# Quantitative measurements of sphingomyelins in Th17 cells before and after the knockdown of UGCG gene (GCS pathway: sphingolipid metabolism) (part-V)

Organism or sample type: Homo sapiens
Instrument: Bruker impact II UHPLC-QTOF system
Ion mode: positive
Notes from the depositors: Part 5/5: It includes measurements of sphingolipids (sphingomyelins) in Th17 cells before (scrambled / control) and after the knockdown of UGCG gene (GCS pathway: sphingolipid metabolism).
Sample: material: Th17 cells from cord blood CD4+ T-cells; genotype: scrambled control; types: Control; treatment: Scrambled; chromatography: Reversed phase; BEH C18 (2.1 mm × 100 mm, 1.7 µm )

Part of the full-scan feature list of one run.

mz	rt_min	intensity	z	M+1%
228.230	3.17	3.4e3	1	17
485.287	3.17	3.1e3	1	34
547.208	3.17	2.4e3	1	29
408.365	3.17	1.9e3	1	27
523.243	3.17	1.8e3	1	37
408.332	3.17	1.7e3	-	-
531.233	3.17	1.3e3	-	-
524.375	3.17	1.2e3	1	35
672.522	3.17	1.1e3	1	51
487.207	3.17	1.1e3	-	-
480.349	3.17	1.0e3	-	-
364.194	3.17	1.0e3	-	-
391.339	3.17	9.7e2	-	-
451.359	3.17	8.9e2	-	-
502.313	3.17	8.4e2	-	-
209.078	3.17	8.2e2	-	-
476.302	3.17	7.9e2	-	-
343.185	3.18	4.6e3	1	25
446.234	3.18	3.7e3	1	35
424.151	3.18	3.2e3	1	27
462.207	3.18	3.1e3	1	35
366.241	3.18	1.5e3	-	-
299.255	3.18	1.3e3	-	-
299.059	3.18	1.2e3	-	-
344.259	3.18	1.2e3	-	-
400.163	3.18	1.1e3	-	-
814.549	3.18	1.0e3	1	46
447.115	3.18	1.0e3	-	-
362.209	3.18	1.0e3	-	-
599.440	3.18	9.5e2	-	-
379.235	3.18	8.8e2	-	-
445.291	3.18	7.6e2	-	-
406.241	3.18	5.4e3	1	33
540.444	3.18	3.7e3	1	35
452.391	3.18	3.0e3	1	27
584.469	3.18	2.4e3	1	35
628.495	3.18	1.7e3	1	37
465.157	3.18	1.7e3	1	34
475.294	3.18	1.3e3	-	-
534.292	3.19	4.2e3	1	26
407.334	3.19	4.2e3	-	-
382.213	3.19	2.2e3	-	-
392.289	3.19	2.0e3	1	32
376.315	3.19	1.5e3	-	-
326.248	3.19	1.3e3	-	-
770.520	3.19	1.1e3	1	53
250.084	3.19	1.1e3	-	-
429.316	3.19	8.4e2	-	-
518.319	3.20	3.8e3	1	32
665.496	3.20	1.5e3	2	80
638.399	3.20	1.2e3	1	38
333.143	3.20	7.6e2	-	-
325.232	3.20	7.6e2	-	-
726.495	3.21	1.1e3	1	45
542.257	3.21	1.1e3	-	-
385.290	3.21	9.3e2	-	-
349.118	3.21	9.0e2	-	-
471.247	3.21	7.9e2	-	-
311.162	3.22	5.0e3	1	24
428.371	3.22	3.8e3	1	29
533.168	3.22	3.2e3	1	31
563.186	3.22	1.7e3	1	43
463.326	3.22	1.5e3	-	-
682.469	3.22	1.2e3	1	42
628.459	3.22	1.2e3	2	45
242.245	3.22	1.1e3	-	-
414.110	3.22	9.3e2	-	-
594.373	3.22	8.2e2	-	-
286.308	3.23	1.6e3	-	-
730.526	3.23	1.4e3	1	48
390.274	3.24	2.6e3	-	-
352.318	3.24	2.4e3	1	38
374.300	3.24	1.7e3	1	29
383.216	3.24	1.5e3	-	-
638.439	3.24	1.4e3	-	-
464.354	3.24	9.5e2	-	-
652.414	3.24	1.7e3	1	49
686.500	3.24	1.4e3	1	53
694.518	3.24	1.3e3	2	89
391.280	3.24	1.3e3	-	-
560.307	3.24	8.0e2	-	-
336.308	3.25	5.6e3	1	31
608.388	3.25	3.5e3	1	38
292.282	3.25	1.4e3	-	-
341.263	3.25	1.3e3	-	-
357.237	3.25	9.2e2	-	-
544.336	3.25	8.0e2	-	-
368.312	3.25	7.9e2	-	-
297.237	3.26	5.6e3	1	18
253.212	3.26	8.7e2	-	-
575.067	3.27	4.4e3	1	44
353.350	3.27	2.7e3	1	26
313.211	3.27	2.4e3	1	21
674.459	3.27	2.0e3	1	45
642.474	3.27	1.7e3	1	40
679.415	3.27	1.7e3	1	47
991.487	3.27	1.0e3	1	61
426.276	3.28	8.1e2	-	-
1019.482	3.28	7.6e2	-	-
598.449	3.29	2.0e3	1	42
471.284	3.29	1.2e3	-	-
480.305	3.29	4.6e3	1	22
420.329	3.29	3.7e3	-	-
538.346	3.29	3.3e3	1	32
622.404	3.29	1.7e3	1	35
425.284	3.29	1.5e3	-	-
565.407	3.29	8.2e2	2	51
228.984	3.30	1.0e3	-	-
486.266	3.30	7.9e2	-	-
315.250	3.31	4.8e3	1	25
311.253	3.31	2.6e3	1	26
353.206	3.31	2.4e3	1	22
480.341	3.31	2.2e3	1	26
591.062	3.31	1.1e3	1	42
443.331	3.31	1.1e3	-	-
543.395	3.31	9.2e2	2	53
259.188	3.31	8.8e2	-	-
403.304	3.31	7.9e2	-	-
654.430	3.31	7.7e2	-	-
421.349	3.32	3.3e3	-	-
554.423	3.32	3.2e3	1	37
337.232	3.32	1.9e3	1	22
723.537	3.32	1.2e3	2	66
389.265	3.32	1.0e3	-	-
510.397	3.33	3.8e3	1	34
327.226	3.33	1.3e3	-	-
239.147	3.33	1.3e3	-	-
723.382	3.33	8.0e2	1	48
289.271	3.34	4.3e3	1	23
334.300	3.34	1.3e3	-	-
466.371	3.34	4.3e3	1	33
564.361	3.34	1.0e3	-	-
416.370	3.34	7.6e2	-	-
477.356	3.35	1.6e3	2	48
521.380	3.35	1.6e3	2	36
499.368	3.35	1.4e3	2	51
373.175	3.35	1.2e3	-	-
335.219	3.35	1.1e3	-	-
871.433	3.35	1.0e3	1	52
430.261	3.35	9.1e2	-	-
636.419	3.36	3.2e3	1	39
382.214	3.36	1.2e3	-	-
357.201	3.36	1.0e3	-	-
577.201	3.36	9.1e2	-	-
350.323	3.37	3.4e3	1	33
422.345	3.37	3.0e3	1	28
405.318	3.37	1.7e3	1	24
455.342	3.37	1.4e3	2	45
507.098	3.37	1.3e3	1	47
355.279	3.37	1.1e3	1	38
504.339	3.37	9.3e2	-	-
460.228	3.37	9.0e2	-	-
333.297	3.38	5.3e3	-	-
254.905	3.38	1.5e3	-	-
752.558	3.38	1.1e3	2	76
383.274	3.38	1.0e3	-	-
892.650	3.38	9.6e2	1	53
485.264	3.39	2.0e3	-	-
465.200	3.39	8.7e2	-	-
444.254	3.39	8.3e2	-	-
361.293	3.40	1.5e3	1	35
433.329	3.40	1.5e3	2	42
583.320	3.40	1.3e3	1	42
469.291	3.40	1.2e3	-	-
460.277	3.40	9.1e2	-	-
702.470	3.40	8.2e2	1	52
339.247	3.40	7.6e2	-	-
848.625	3.40	1.8e3	1	56
365.758	3.40	1.7e3	2	50
513.142	3.40	8.9e2	-	-
412.195	3.41	1.8e3	-	-
508.374	3.41	1.6e3	-	-
427.241	3.41	1.5e3	-	-
358.750	3.41	1.0e3	-	-
432.176	3.41	1.0e3	-	-
446.152	3.41	9.6e2	-	-
428.238	3.42	5.2e3	-	-
738.525	3.42	3.7e3	-	-
312.360	3.42	3.6e3	1	28
804.599	3.42	3.2e3	1	47
775.446	3.42	1.5e3	1	51
531.488	3.42	1.5e3	1	46
699.530	3.42	1.1e3	1	51
372.270	3.43	3.8e3	1	26
754.499	3.43	2.4e3	-	-
369.345	3.43	1.8e3	-	-
1082.746	3.43	1.4e3	1	52
598.485	3.43	1.4e3	1	39
504.231	3.43	1.2e3	-	-
475.425	3.43	1.1e3	-	-
260.238	3.43	1.1e3	-	-
344.313	3.43	9.3e2	-	-
390.282	3.43	7.9e2	-	-
419.363	3.43	7.8e2	-	-
440.310	3.44	3.2e3	1	32
311.292	3.44	3.0e3	1	18
1066.773	3.44	3.0e3	1	69
405.347	3.44	3.0e3	1	35
464.310	3.44	2.1e3	1	39
436.244	3.44	1.5e3	-	-
